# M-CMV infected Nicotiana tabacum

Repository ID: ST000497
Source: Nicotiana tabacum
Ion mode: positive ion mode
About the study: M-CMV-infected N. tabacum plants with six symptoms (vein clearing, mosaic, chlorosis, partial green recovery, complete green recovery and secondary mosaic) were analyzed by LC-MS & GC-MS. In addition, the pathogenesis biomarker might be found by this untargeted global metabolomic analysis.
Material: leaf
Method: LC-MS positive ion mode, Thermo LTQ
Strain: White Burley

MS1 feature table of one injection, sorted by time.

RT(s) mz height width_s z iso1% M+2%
265 545.5 1.5e4 5 - - -
265 382.4 1.4e4 5 - - -
265 387.3 1.2e4 3 - - -
266 86.4 2.7e4 4 - - -
266 850.8 1.6e4 2 - - -
266 505.3 1.3e4 2 - - -
266 466.2 1.2e4 4 - - -
266 851.5 2.4e4 3 - - -
266 544.7 1.1e4 4 - - -
266 989.6 1.0e4 4 - - -
266 502.3 9.6e3 7 - - -
267 967.4 3.0e4 2 - - -
267 472.3 1.2e4 4 1 48 -
267 437.5 9.9e3 3 - - -
268 407.4 3.5e4 3 1 39 -
268 329.3 2.6e4 2 - - -
268 379.3 2.5e4 2 - - -
268 324.2 2.3e4 2 - - -
268 373.4 1.3e4 6 - - -
268 222.2 2.6e4 2 - - -
268 346.2 2.2e4 2 - - -
268 92.1 1.4e4 17 - - -
268 330.3 1.4e4 4 - - -
268 559.5 1.1e4 2 - - -
268 483.4 1.0e4 7 - - -
268 579.2 8.9e3 6 - - -
268 581.5 8.6e3 3 - - -
269 953.7 2.0e4 4 - - -
269 433.4 1.6e4 2 1 46 -
269 977.7 1.1e4 2 - - -
269 448.3 9.3e3 6 - - -
269 389.3 1.6e4 3 - - -
269 328.3 1.2e4 4 - - -
269 411.1 8.7e3 3 - - -
270 598.3 2.9e4 1 1 45 -
270 307.3 2.2e4 2 - - -
270 637.5 1.9e4 2 - - -
270 603.5 1.9e4 3 - - -
270 638.5 1.9e4 2 1 53 -
270 626.5 1.5e4 3 1 39 -
270 465.4 1.2e4 5 - - -
270 360.3 1.9e4 3 - - -
270 480.5 1.6e4 3 - - -
270 258.2 1.4e4 9 - - -
270 361.4 1.3e4 3 - - -
270 464.5 1.1e4 2 - - -
270 593.4 9.3e3 4 - - -
270 314.3 8.7e3 5 - - -
271 305.2 4.9e4 3 1 24 -
271 291.2 3.2e4 2 - - -
271 313.3 1.6e4 4 - - -
271 385.3 1.4e4 3 - - -
271 422.2 1.0e4 4 - - -
271 547.5 9.6e3 5 - - -
271 347.3 4.3e4 2 - - -
271 325.3 3.0e4 2 - - -
271 348.3 1.9e4 3 - - -
271 578.9 1.3e4 2 - - -
271 323.2 1.2e4 2 - - -
271 546.5 1.1e4 4 - - -
271 893.4 2.0e4 2 - - -
271 308.3 1.1e4 5 - - -
271 267.3 8.6e3 9 - - -
272 399.4 4.8e4 2 - - -
272 523.4 3.4e4 3 - - -
272 524.4 3.0e4 2 - - -
272 525.4 2.0e4 3 - - -
272 394.2 1.9e4 2 - - -
272 859.6 1.1e4 2 - - -
272 538.3 1.1e4 3 - - -
272 727.5 9.9e3 2 - - -
272 539.4 9.2e3 4 - - -
272 398.4 8.6e3 4 - - -
272 296.2 2.4e4 2 - - -
272 393.4 1.8e4 6 - - -
272 837.2 1.1e4 4 - - -
272 521.3 9.7e3 5 - - -
272 297.2 9.0e3 4 - - -
273 425.3 5.1e4 2 1 21 -
273 230.2 4.5e4 2 - - -
273 574.4 2.8e4 2 1 34 -
273 402.4 2.3e4 2 - - -
273 252.2 2.0e4 2 - - -
273 670.7 1.1e4 8 - - -
273 700.5 9.5e3 4 1 68 -
273 880.2 8.9e3 4 - - -
273 447.3 8.8e3 4 - - -
273 420.3 4.0e4 2 1 26 14
273 733.6 1.8e4 2 1 39 -
273 821.4 9.4e3 5 - - -
274 379.3 5.2e4 2 - - -
274 455.3 2.3e4 2 1 31 -
274 845.6 1.9e4 2 1 56 -
274 298.5 1.3e4 6 - - -
274 401.4 1.2e4 4 - - -
274 441.4 1.2e4 5 - - -
274 438.4 9.0e3 2 - - -
274 522.4 1.7e4 4 - - -
274 507.5 1.7e4 4 - - -
274 535.5 8.8e3 3 - - -
274 454.5 3.5e4 2 - - -
274 811.5 1.4e4 3 - - -
274 461.3 1.2e4 3 - - -
274 928.9 1.1e4 2 - - -
274 498.4 9.2e3 2 - - -
274 275.3 8.7e3 5 - - -
275 86.3 2.0e4 5 - - -
275 377.3 2.0e4 2 - - -
275 290.3 1.8e4 2 - - -
275 312.3 1.6e4 2 - - -
275 467.3 1.0e4 6 - - -
275 540.3 9.8e3 4 - - -
275 409.5 9.4e3 5 - - -
275 214.2 2.6e4 2 - - -
275 236.2 1.7e4 6 - - -
275 410.3 1.5e4 3 - - -
275 502.2 1.4e4 2 - - -
275 358.2 9.9e3 2 - - -
276 272.2 1.7e4 3 - - -
276 536.3 1.1e4 9 - - -
276 541.5 1.1e4 4 - - -
276 665.4 1.0e4 5 - - -
276 253.2 3.2e4 3 - - -
276 255.3 1.5e4 3 - - -
276 416.3 9.1e3 2 - - -
276 299.8 9.0e3 4 - - -
277 827.6 5.2e4 2 1 51 -
277 254.2 1.7e4 4 - - -
277 462.4 1.4e4 6 - - -
277 881.6 1.2e4 6 - - -
277 761.4 1.1e4 4 - - -
277 415.4 1.1e4 3 - - -
277 803.5 2.7e4 2 - - -
277 503.5 1.8e4 2 - - -
277 777.4 1.6e4 3 - - -
277 510.4 1.4e4 3 1 44 -
277 296.2 1.4e4 9 - - -
277 342.4 1.3e4 2 - - -
277 299.2 1.2e4 5 - - -
277 432.8 5.0e4 2 - - -
277 372.1 3.8e4 4 - - -
277 440.2 3.8e4 2 1 40 -
277 268.1 3.3e4 2 - - -
277 240.2 1.7e4 3 - - -
278 230.2 3.4e4 2 - - -
278 282.2 1.2e4 6 - - -
278 340.2 1.1e4 2 - - -
278 703.5 1.2e4 2 - - -
278 238.2 1.0e4 8 - - -
278 391.2 5.0e4 2 - - -
278 388.3 4.2e4 2 - - -
278 395.4 3.3e4 2 - - -
278 520.3 2.9e4 3 - - -
278 396.4 1.8e4 2 - - -
278 371.2 1.8e4 4 - - -
278 325.3 1.4e4 3 - - -
278 386.2 1.3e4 3 - - -
278 880.4 1.2e4 2 - - -
278 580.2 1.1e4 3 - - -
278 519.3 1.1e4 7 - - -
278 563.3 9.5e3 2 - - -
278 702.9 9.1e3 3 - - -
279 373.2 2.4e4 2 - - -
279 220.2 2.1e4 5 - - -
279 327.4 1.7e4 3 - - -
279 636.2 1.5e4 3 1 45 -
279 387.4 1.5e4 2 - - -
279 328.3 1.4e4 3 - - -
279 326.3 1.3e4 4 - - -
279 320.3 9.5e3 3 - - -
279 261.2 1.7e4 3 - - -
279 649.6 1.3e4 4 - - -
280 256.2 2.4e4 2 - - -
280 501.7 1.7e4 4 - - -
280 194.2 1.5e4 8 - - -
280 442.3 1.2e4 3 - - -
280 269.3 4.2e4 2 - - -
280 337.3 4.1e4 2 - - -
280 431.4 2.3e4 4 1 40 26
280 270.3 1.9e4 2 - - -
280 127.1 1.6e4 69 - - -
280 329.5 1.6e4 2 - - -
280 284.3 1.6e4 3 - - -
280 179.2 1.6e4 11 - - -
280 441.4 1.6e4 7 - - -
280 257.3 1.5e4 4 - - -
280 611.5 1.3e4 5 - - -
280 693.7 1.3e4 2 - - -
280 468.3 1.2e4 9 - - -
280 658.5 1.2e4 5 1 56 -
280 653.5 9.7e3 5 - - -
280 358.4 9.2e3 4 - - -
280 613.4 8.8e3 3 - - -
281 330.4 4.4e4 3 - - -
281 313.4 3.0e4 2 - - -
281 734.3 1.5e4 4 - - -
281 114.1 1.5e4 30 - - -
281 298.3 1.4e4 9 - - -
281 882.0 1.4e4 5 - - -
281 809.3 1.4e4 4 - - -
281 831.6 1.3e4 2 - - -
281 335.4 1.2e4 4 - - -
281 528.6 1.1e4 3 - - -
281 794.0 1.1e4 4 - - -
281 469.3 1.5e4 7 - - -
281 246.1 1.5e4 3 - - -
281 689.5 1.1e4 8 - - -
282 471.5 4.5e4 2 1 30 -
282 684.4 1.2e4 4 - - -
282 465.6 1.2e4 4 - - -
282 363.4 2.1e4 4 1 36 -
282 853.5 1.3e4 3 - - -
283 474.2 4.7e4 2 1 32 -
283 389.4 3.4e4 2 - - -
283 235.1 3.4e4 3 - - -
283 390.4 2.0e4 3 - - -
283 411.4 1.5e4 3 - - -
283 821.1 9.0e3 3 - - -
283 402.3 8.8e3 4 - - -
283 162.1 1.0e4 7 - - -
283 412.4 9.4e3 3 - - -
283 223.1 4.4e4 2 - - -
283 361.4 2.2e4 2 - - -
283 160.2 1.5e4 21 - - -
284 339.4 3.9e4 2 - - -
284 338.3 2.7e4 2 - - -
284 436.3 2.5e4 2 - - -
284 343.4 2.1e4 2 - - -
284 543.6 1.8e4 3 1 31 -
284 177.1 1.2e4 11 - - -
284 885.9 9.8e3 5 - - -
284 705.6 9.5e3 3 1 55 -
284 234.1 4.0e4 4 - - -
284 476.3 2.1e4 4 - - -
284 887.6 1.9e4 2 - - -
284 365.4 1.6e4 3 - - -
284 469.0 9.3e3 3 - - -
285 501.2 2.8e4 3 - - -
285 687.4 1.6e4 3 - - -
285 437.4 1.5e4 5 - - -
285 688.5 1.4e4 2 - - -
285 649.4 1.1e4 8 - - -
285 587.3 1.1e4 3 - - -
285 461.7 1.0e4 3 - - -
285 569.5 1.4e4 3 1 42 -
285 500.6 1.1e4 4 - - -
286 827.0 2.7e4 2 - - -
286 528.6 1.4e4 3 - - -
286 469.4 1.3e4 3 - - -
286 862.5 9.5e3 5 - - -
286 867.5 8.9e3 4 - - -
286 649.6 8.8e3 11 - - -
286 820.6 3.5e4 2 - - -
286 821.5 3.2e4 2 1 33 -
286 221.2 2.5e4 2 - - -
286 215.3 2.2e4 4 - - -
286 359.4 2.0e4 3 - - -
286 849.5 1.6e4 3 1 68 -
286 832.4 1.2e4 5 - - -
286 518.4 1.2e4 14 - - -
286 803.3 1.1e4 2 - - -
286 498.6 1.1e4 3 1 48 -
286 442.2 3.5e4 2 1 22 -
286 474.3 3.0e4 3 - - -
286 105.2 2.5e4 3 - - -
286 447.5 2.3e4 2 - - -
287 473.7 3.8e4 3 - - -
287 263.3 3.4e4 2 - - -
287 340.4 2.5e4 2 - - -
287 475.1 1.8e4 2 - - -
287 891.5 1.3e4 6 - - -
287 264.2 1.1e4 2 - - -
287 692.7 1.0e4 10 - - -
287 567.5 8.6e3 10 - - -
287 685.4 1.1e4 6 - - -
288 406.6 3.5e4 2 - - -
288 422.3 3.5e4 2 1 28 -
288 384.4 1.6e4 3 - - -
288 421.4 1.6e4 3 - - -
288 536.0 1.6e4 3 1 47 -
288 903.7 9.6e3 6 1 57 -
288 427.4 3.7e4 2 - - -
288 272.3 3.6e4 2 - - -
288 686.3 1.9e4 4 - - -
288 950.9 1.6e4 3 - - -
288 863.5 1.1e4 5 - - -
288 892.7 9.1e3 3 1 76 -
289 851.4 3.4e4 2 - - -
289 545.5 2.8e4 3 1 34 -
289 873.5 2.6e4 2 - - -
289 494.5 1.4e4 4 - - -
289 541.5 1.1e4 2 - - -
289 991.7 9.6e3 2 - - -
289 595.4 1.6e4 3 1 42 -
289 962.4 1.5e4 3 - - -
289 927.0 1.2e4 4 - - -
289 717.6 1.1e4 4 - - -
289 986.8 1.0e4 4 - - -
289 522.4 9.3e3 5 - - -
289 993.3 9.2e3 6 1 83 -
289 628.6 8.8e3 3 - - -
289 361.4 4.4e4 3 - - -
289 527.5 4.3e4 5 1 36 -
289 907.1 2.7e4 3 - - -
289 454.3 2.6e4 3 1 45 -
289 293.3 2.2e4 4 - - -
289 983.4 2.2e4 2 1 62 -
289 307.3 1.7e4 3 - - -
289 701.4 1.1e4 4 - - -
289 940.0 1.1e4 2 - - -
289 992.9 1.1e4 3 - - -
289 680.1 9.6e3 4 - - -
289 322.3 8.8e3 4 - - -
290 889.2 2.7e4 2 - - -
290 213.1 2.6e4 2 - - -
290 459.5 2.6e4 3 - - -
290 373.4 2.4e4 3 - - -
290 521.3 1.6e4 6 - - -
290 971.3 1.5e4 5 - - -
290 385.4 1.5e4 3 - - -
290 189.1 1.5e4 19 - - -
290 866.7 9.7e3 3 - - -
290 615.4 9.5e3 5 - - -
290 739.5 9.4e3 3 - - -
290 985.9 9.1e3 5 - - -
290 382.4 9.0e3 5 - - -
290 673.7 8.7e3 5 - - -
290 309.5 4.4e4 2 - - -
290 505.5 2.3e4 3 - - -
290 881.5 1.7e4 5 - - -
290 880.0 1.6e4 4 - - -
290 616.4 1.6e4 3 1 61 -
290 383.3 1.6e4 2 - - -
290 374.4 1.2e4 4 - - -
290 975.8 1.0e4 3 - - -
290 544.6 1.0e4 5 - - -
290 989.1 9.1e3 3 - - -
291 543.6 1.7e4 4 - - -
291 594.5 1.4e4 6 - - -
291 500.3 1.3e4 3 - - -
291 867.7 1.0e4 3 - - -
291 508.8 3.7e4 4 - - -
291 429.3 3.6e4 2 1 38 -
291 273.3 2.1e4 2 - - -
291 504.5 2.1e4 3 - - -
291 510.3 1.8e4 4 1 35 -
291 864.4 1.6e4 4 - - -
291 496.5 1.5e4 5 - - -
291 435.3 1.5e4 3 - - -
291 501.4 1.4e4 2 - - -
291 506.5 1.4e4 3 - - -
291 294.3 1.3e4 4 - - -
291 536.3 1.0e4 4 - - -
291 579.3 9.5e3 10 - - -
291 487.0 9.4e3 2 - - -
291 464.3 2.3e4 2 1 47 -
291 461.5 2.0e4 2 - - -
291 531.6 1.8e4 2 - - -
291 691.6 1.8e4 8 - - -
291 813.5 1.8e4 2 - - -
291 695.6 1.6e4 5 - - -
291 909.5 1.4e4 4 - - -
291 669.4 1.4e4 8 - - -
291 445.3 1.3e4 5 - - -
291 415.3 1.2e4 5 - - -
291 887.3 1.2e4 2 - - -
292 593.6 2.7e4 3 - - -
292 588.4 2.3e4 2 1 58 -
292 884.4 2.1e4 2 - - -
292 339.3 2.3e4 2 - - -
292 334.3 2.2e4 4 - - -
292 522.1 1.0e4 6 - - -
292 605.6 1.0e4 7 - - -
293 450.3 3.8e4 4 - - -
293 363.4 3.0e4 3 - - -
293 455.4 2.5e4 3 - - -
293 477.3 1.2e4 4 - - -
293 933.8 1.1e4 5 - - -
293 656.2 8.8e3 4 - - -
293 537.4 1.2e4 17 - - -
293 795.5 1.1e4 2 - - -
294 541.3 1.6e4 4 - - -
294 883.1 9.5e3 5 - - -
294 436.3 8.7e3 3 - - -
294 331.3 1.1e4 4 - - -
294 297.3 1.0e4 6 - - -
294 619.6 9.7e3 3 - - -
294 581.6 2.0e4 3 - - -
294 731.6 1.3e4 3 1 50 -
294 332.4 1.2e4 3 - - -
294 726.1 1.2e4 4 - - -
294 614.5 9.4e3 5 - - -
295 377.4 5.1e4 2 1 28 -
295 319.3 2.0e4 4 - - -
295 617.7 1.5e4 3 1 58 -
295 340.3 2.3e4 3 - - -
295 191.1 1.3e4 10 - - -
295 323.3 1.1e4 15 - - -
296 223.2 3.7e4 2 - - -
296 286.4 3.2e4 2 - - -
